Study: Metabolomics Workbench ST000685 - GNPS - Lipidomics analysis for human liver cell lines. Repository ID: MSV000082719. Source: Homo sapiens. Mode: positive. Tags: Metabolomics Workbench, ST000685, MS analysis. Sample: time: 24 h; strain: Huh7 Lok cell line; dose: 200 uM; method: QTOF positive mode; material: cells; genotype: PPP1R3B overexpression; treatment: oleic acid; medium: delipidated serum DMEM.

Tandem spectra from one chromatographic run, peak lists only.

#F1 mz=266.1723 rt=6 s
{59.0525, 9};
{121.0302, 25};
{122.0316, 14};
{149.0222, 279};
{150.0262, 252};
{165.0065, 42};
{181.0107, 18};
{206.0895, 38};
{223.9754, 11};
{231.1213, 34};
{231.1591, 13};
{249.1729, 9};
{266.1723, 999}

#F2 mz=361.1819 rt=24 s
{98.9188, 77};
{112.8953, 89};
{114.8926, 999};
{136.9394, 91};
{136.9756, 32};
{138.9378, 33};
{260.9272, 40};
{262.7569, 41};
{262.9247, 183};
{278.8987, 893};
{278.9544, 82}

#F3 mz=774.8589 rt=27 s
{136.9393, 170};
{218.9422, 285};
{234.9160, 266};
{300.9461, 266};
{316.9193, 982};
{332.8936, 226};
{382.9493, 32};
{398.9226, 280};
{414.8961, 265};
{480.9265, 325};
{496.8999, 745};
{512.8739, 157};
{578.9033, 565};
{594.8763, 847};
{610.8515, 105};
{676.8799, 408};
{774.8583, 999}

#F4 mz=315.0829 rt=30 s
{88.1126, 10};
{89.1147, 11};
{91.0597, 6};
{112.8951, 6};
{114.8922, 16};
{116.8947, 16};
{136.9386, 39};
{149.0571, 19};
{150.0320, 12};
{150.9751, 21};
{151.0249, 7};
{176.8718, 29};
{178.8722, 8};
{232.9743, 18};
{237.2287, 18};
{254.9119, 29};
{279.2310, 25};
{297.2015, 15};
{315.0834, 999}

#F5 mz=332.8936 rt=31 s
{136.9403, 999};
{176.8747, 77};
{234.9167, 682};
{332.8969, 101}

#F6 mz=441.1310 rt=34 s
{119.0836, 21};
{162.9011, 31};
{176.8739, 7};
{260.9104, 8};
{441.1292, 999}

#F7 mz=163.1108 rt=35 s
{77.0397, 181};
{79.0562, 51};
{91.0554, 38};
{107.0501, 999};
{115.0536, 40};
{135.0804, 455};
{163.1114, 580}

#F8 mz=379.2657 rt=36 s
{136.9405, 12};
{210.1299, 5};
{214.9524, 26};
{219.1276, 5};
{258.9519, 6};
{276.1779, 23};
{278.1850, 18};
{294.2039, 18};
{295.2057, 66};
{296.1923, 42};
{296.9117, 18};
{296.9305, 18};
{297.0649, 18};
{297.1537, 24};
{305.1956, 49};
{319.2301, 19};
{334.9294, 58};
{344.2111, 13};
{361.2667, 27};
{379.2683, 999}

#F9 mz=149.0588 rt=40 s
{51.0265, 64};
{53.0407, 37};
{65.0400, 291};
{77.0397, 466};
{93.0356, 74};
{105.0341, 676};
{121.0285, 299};
{149.0596, 999}

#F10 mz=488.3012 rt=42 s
{74.0980, 274};
{102.1294, 55};
{119.0844, 10};
{140.1445, 13};
{215.1353, 16};
{300.2762, 55};
{300.7795, 85};
{376.2600, 16};
{377.2592, 13};
{391.3452, 9};
{400.1949, 18};
{414.2119, 47};
{414.2377, 23};
{415.2120, 15};
{460.4116, 33};
{461.4142, 33};
{471.1658, 21};
{488.3001, 999}

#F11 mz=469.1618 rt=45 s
{112.8909, 10};
{160.9005, 16};
{200.9608, 9};
{227.0302, 10};
{259.1156, 50};
{304.9670, 23};
{305.1519, 11};
{320.9509, 6};
{409.1719, 98};
{469.1641, 999}

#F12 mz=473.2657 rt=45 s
{59.0616, 403};
{473.2650, 999}

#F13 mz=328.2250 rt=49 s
{81.0700, 36};
{88.1141, 110};
{98.9851, 210};
{127.1156, 26};
{150.0621, 42};
{152.0588, 69};
{153.0662, 73};
{160.0358, 94};
{169.0586, 25};
{176.9924, 61};
{178.0623, 38};
{178.0944, 46};
{205.0835, 41};
{206.0875, 68};
{212.9046, 25};
{215.0273, 72};
{240.2379, 44};
{252.0006, 45};
{252.9929, 82};
{261.1889, 28};
{268.2336, 28};
{272.0912, 28};
{283.1860, 96};
{283.1974, 29};
{293.2465, 29};
{310.1526, 50};
{311.1837, 80};
{328.2230, 999}

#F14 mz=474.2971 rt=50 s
{59.0637, 32};
{88.1129, 321};
{119.0845, 12};
{298.1847, 10};
{415.2113, 20};
{433.1312, 16};
{457.2783, 11};
{474.2978, 999}

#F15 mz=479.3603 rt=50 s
{88.1127, 226};
{374.2463, 17};
{381.1058, 24};
{392.2524, 31};
{462.1998, 15};
{479.3605, 999}

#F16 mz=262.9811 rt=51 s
{55.0585, 41};
{97.1080, 73};
{101.0105, 148};
{104.9915, 677};
{123.1175, 79};
{136.9776, 65};
{143.0219, 110};
{143.0562, 55};
{144.9245, 67};
{161.0932, 70};
{180.9810, 260};
{203.0813, 105};
{203.1117, 171};
{245.2245, 58};
{262.9813, 999}

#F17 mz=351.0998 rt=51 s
{104.9962, 24};
{152.1011, 12};
{160.9002, 7};
{171.1171, 9};
{186.9950, 38};
{230.2517, 5};
{268.9977, 31};
{277.2119, 22};
{293.1791, 23};
{334.2538, 18};
{334.2693, 18};
{334.3029, 18};
{351.1002, 999}

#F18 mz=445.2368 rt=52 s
{59.0623, 804};
{59.0849, 39};
{102.1297, 268};
{103.1259, 77};
{123.0057, 34};
{202.9608, 936};
{220.9730, 999};
{235.1289, 46};
{247.1311, 48};
{315.0872, 296};
{333.0974, 826};
{341.0248, 84};
{362.9608, 116};
{363.1221, 116};
{387.1548, 60}

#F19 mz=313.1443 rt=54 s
{91.0546, 830};
{121.0272, 61};
{149.0219, 999};
{149.0564, 57};
{205.0852, 261};
{263.2001, 32};
{269.0357, 32};
{281.2084, 57};
{313.1413, 222}

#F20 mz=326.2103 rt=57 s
{59.0514, 76};
{59.0644, 17};
{88.1155, 15};
{98.9858, 22};
{117.0964, 12};
{128.9571, 12};
{155.0337, 14};
{161.0983, 84};
{173.0959, 58};
{175.1080, 15};
{186.2201, 30};
{201.1272, 115};
{215.0242, 16};
{230.2495, 192};
{251.0029, 17};
{309.2071, 19};
{309.2359, 203};
{326.2088, 999}

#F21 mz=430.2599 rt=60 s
{88.1128, 999};
{311.2923, 95};
{430.2585, 493}

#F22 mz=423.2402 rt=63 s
{71.0888, 470};
{111.0967, 783};
{180.9828, 999};
{198.9942, 786}

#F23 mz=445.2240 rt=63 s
{59.0628, 144};
{102.1305, 31};
{149.0403, 11};
{202.9620, 151};
{220.2609, 20};
{220.9723, 298};
{265.1438, 29};
{301.1357, 23};
{301.1565, 15};
{315.0856, 42};
{333.1010, 274};
{362.9153, 17};
{384.9200, 17};
{385.1720, 17};
{385.2246, 35};
{385.2620, 26};
{445.2256, 999}

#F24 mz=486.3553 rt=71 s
{88.1123, 633};
{399.2482, 52};
{469.1891, 34};
{486.3546, 999}

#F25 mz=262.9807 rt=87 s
{62.9834, 24};
{80.9497, 20};
{100.9917, 30};
{101.0094, 98};
{104.9931, 556};
{119.0187, 41};
{121.0273, 25};
{121.1068, 69};
{123.0482, 34};
{132.1389, 75};
{135.0773, 88};
{139.0408, 30};
{143.0531, 106};
{144.9290, 36};
{161.0290, 29};
{161.0658, 58};
{162.0029, 29};
{180.9783, 138};
{185.1323, 21};
{204.9766, 22};
{217.1576, 33};
{245.2283, 40};
{262.9815, 999}

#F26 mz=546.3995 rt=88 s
{89.0605, 29};
{121.0634, 20};
{133.0852, 56};
{147.0783, 12};
{165.0920, 21};
{177.1106, 46};
{184.0719, 126};
{209.1167, 17};
{247.2042, 51};
{291.2315, 97};
{335.2573, 34};
{359.2058, 18};
{403.2336, 80};
{423.3127, 14};
{528.3453, 15};
{529.3748, 402};
{546.3995, 999}

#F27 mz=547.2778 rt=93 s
{59.0612, 129};
{119.0840, 175};
{121.0640, 34};
{124.9981, 93};
{133.0858, 40};
{184.0728, 999};
{185.0779, 247};
{389.1935, 43};
{529.3455, 54};
{530.3750, 178};
{545.6160, 31};
{547.2744, 637}

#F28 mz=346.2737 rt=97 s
{91.0569, 56};
{98.9852, 131};
{113.0585, 25};
{117.0687, 51};
{119.0830, 13};
{131.0875, 68};
{163.1456, 45};
{174.9921, 149};
{176.9952, 63};
{199.0133, 67};
{250.9979, 75};
{252.9931, 291};
{256.2584, 57};
{305.1794, 83};
{329.0038, 96};
{329.2071, 43};
{329.2276, 43};
{329.2465, 86};
{329.2737, 86};
{346.2718, 999}

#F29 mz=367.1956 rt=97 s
{88.1134, 259};
{89.1162, 65};
{105.0041, 15};
{119.0153, 9};
{151.1498, 14};
{179.0374, 30};
{197.0609, 16};
{219.0650, 19};
{223.0620, 13};
{231.0684, 26};
{258.0928, 9};
{259.0971, 14};
{367.1947, 999}

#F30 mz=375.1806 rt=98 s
{216.9460, 28};
{256.9628, 73};
{293.1787, 443};
{311.1877, 160};
{314.9031, 22};
{315.1654, 105};
{334.2090, 86};
{375.1827, 999}

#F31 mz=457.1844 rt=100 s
{59.0647, 10};
{104.9915, 56};
{277.1997, 56};
{295.2029, 39};
{299.1945, 306};
{336.8949, 10};
{337.1618, 20};
{337.2603, 20};
{374.9314, 40};
{374.9739, 26};
{375.1846, 67};
{399.1470, 16};
{415.1814, 17};
{427.2517, 17};
{440.3097, 29};
{457.1847, 999}

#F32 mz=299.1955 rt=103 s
{57.0729, 11};
{59.0624, 22};
{95.0876, 12};
{96.9497, 30};
{125.0490, 9};
{125.0979, 9};
{130.9378, 205};
{140.9626, 7};
{153.0137, 26};
{168.9868, 8};
{187.0009, 202};
{216.9468, 34};
{225.1747, 9};
{226.1606, 9};
{239.0122, 12};
{239.2010, 9};
{243.0615, 120};
{281.2449, 16};
{281.2686, 13};
{282.2825, 7};
{299.1956, 999}

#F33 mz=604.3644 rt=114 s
{88.1126, 230};
{104.1066, 8};
{146.9796, 8};
{185.0789, 10};
{301.1455, 26};
{305.2437, 16};
{326.2144, 14};
{441.3277, 16};
{441.3598, 17};
{463.3348, 36};
{485.2777, 15};
{543.1965, 12};
{544.3303, 9};
{544.8406, 11};
{586.3494, 35};
{587.4236, 18};
{602.3881, 28};
{604.3628, 999}

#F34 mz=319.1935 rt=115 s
{56.9659, 16};
{89.0623, 10};
{97.9657, 6};
{108.9949, 6};
{110.9752, 15};
{119.0149, 7};
{133.0326, 8};
{133.0854, 10};
{145.0967, 10};
{151.0947, 39};
{151.1451, 8};
{154.9301, 15};
{214.9509, 20};
{217.9491, 6};
{221.1142, 12};
{232.9610, 6};
{237.0435, 6};
{256.9667, 7};
{258.9694, 8};
{259.1159, 7};
{270.2123, 18};
{275.0097, 21};
{276.9792, 7};
{282.0901, 7};
{301.1844, 11};
{302.1858, 7};
{303.1704, 14};
{319.1923, 999}

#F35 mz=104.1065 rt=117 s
{58.0670, 277};
{59.0758, 17};
{60.0831, 368};
{104.1072, 999}

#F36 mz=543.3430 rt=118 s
{59.0622, 176};
{146.9803, 13};
{325.2152, 28};
{327.2836, 38};
{401.2015, 14};
{441.1923, 18};
{473.2609, 90};
{483.1972, 152};
{501.2281, 12};
{508.3307, 12};
{526.4922, 8};
{526.8857, 12};
{543.3427, 999}

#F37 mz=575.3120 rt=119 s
{59.0611, 50};
{149.0231, 18};
{205.0866, 31};
{279.1598, 6};
{297.2404, 88};
{452.2152, 23};
{517.1076, 16};
{517.3650, 61};
{532.3414, 50};
{533.3359, 97};
{575.3109, 999}

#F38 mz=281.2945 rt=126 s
{97.0763, 17};
{121.0279, 13};
{122.0311, 11};
{123.0333, 10};
{149.0226, 175};
{150.0261, 242};
{151.0277, 313};
{205.0851, 11};
{206.0887, 16};
{207.0911, 45};
{281.2947, 999}

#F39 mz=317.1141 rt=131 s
{98.9764, 48};
{214.9531, 35};
{256.9640, 499};
{274.9741, 121};
{299.2570, 20};
{299.3138, 42};
{300.2599, 41};
{317.1144, 999}

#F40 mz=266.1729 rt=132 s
{93.0323, 13};
{115.0721, 29};
{121.0274, 30};
{149.0234, 312};
{150.0267, 422};
{192.0725, 19};
{206.0936, 29};
{266.1724, 999}

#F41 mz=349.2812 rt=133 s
{177.0765, 19};
{193.0737, 15};
{233.1358, 28};
{254.9056, 23};
{272.9835, 6};
{286.9049, 37};
{289.2764, 6};
{331.1688, 27};
{331.2304, 33};
{331.9474, 27};
{349.2809, 999}

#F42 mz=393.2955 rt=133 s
{149.0225, 28};
{150.0257, 27};
{151.0274, 13};
{168.9942, 14};
{292.2002, 19};
{311.1717, 50};
{361.2638, 27};
{376.2560, 155};
{393.2972, 999}

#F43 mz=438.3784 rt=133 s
{89.0598, 154};
{133.0846, 70};
{239.1496, 463};
{295.1924, 170};
{296.1979, 241};
{314.2094, 193};
{337.2251, 102};
{377.1937, 59};
{377.2018, 79};
{378.1277, 207};
{378.1993, 999};
{378.2254, 39};
{378.2718, 59};
{378.8979, 59};
{396.2117, 286};
{397.2898, 81};
{421.3540, 639};
{438.3779, 670}

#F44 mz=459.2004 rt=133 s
{104.9955, 28};
{127.0725, 7};
{185.1510, 18};
{279.2133, 44};
{279.2370, 17};
{297.2184, 21};
{297.2344, 33};
{301.1411, 108};
{301.2128, 148};
{313.2784, 16};
{315.2061, 21};
{357.2305, 17};
{357.2513, 23};
{357.2819, 6};
{375.2598, 12};
{377.2007, 23};
{417.1853, 34};
{417.2972, 12};
{459.2012, 999}

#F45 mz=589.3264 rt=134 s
{59.0621, 120};
{185.0784, 15};
{315.1497, 13};
{414.2985, 10};
{425.3272, 21};
{426.3282, 90};
{441.3261, 27};
{442.3293, 37};
{469.1665, 16};
{529.1061, 12};
{547.1447, 12};
{554.3709, 60};
{587.4714, 18};
{589.3262, 999}

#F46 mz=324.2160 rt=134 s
{95.0947, 191};
{115.0772, 90};
{121.0295, 31};
{149.0219, 999};
{193.0691, 155};
{205.0841, 120};
{279.1503, 47};
{289.2125, 333};
{307.1570, 196}

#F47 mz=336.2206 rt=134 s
{197.1279, 33};
{295.1928, 999};
{313.2049, 413};
{319.2946, 96};
{331.2173, 43};
{336.2247, 39}

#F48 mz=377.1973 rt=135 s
{98.9748, 58};
{256.9636, 457};
{274.9747, 133};
{295.1937, 999};
{313.2033, 397};
{317.0165, 47};
{317.1871, 55};
{331.2196, 49};
{336.2184, 92};
{377.1958, 926}

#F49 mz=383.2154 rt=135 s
{104.9917, 45};
{301.1400, 729};
{301.2108, 999};
{323.2839, 32};
{383.2138, 665}

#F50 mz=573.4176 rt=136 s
{426.3306, 12};
{453.1849, 390};
{471.1933, 192};
{513.1347, 12};
{513.1713, 21};
{513.2430, 28};
{573.4161, 999}

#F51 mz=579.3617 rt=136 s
{301.1401, 999};
{301.2103, 480};
{519.2043, 36};
{579.3536, 459}
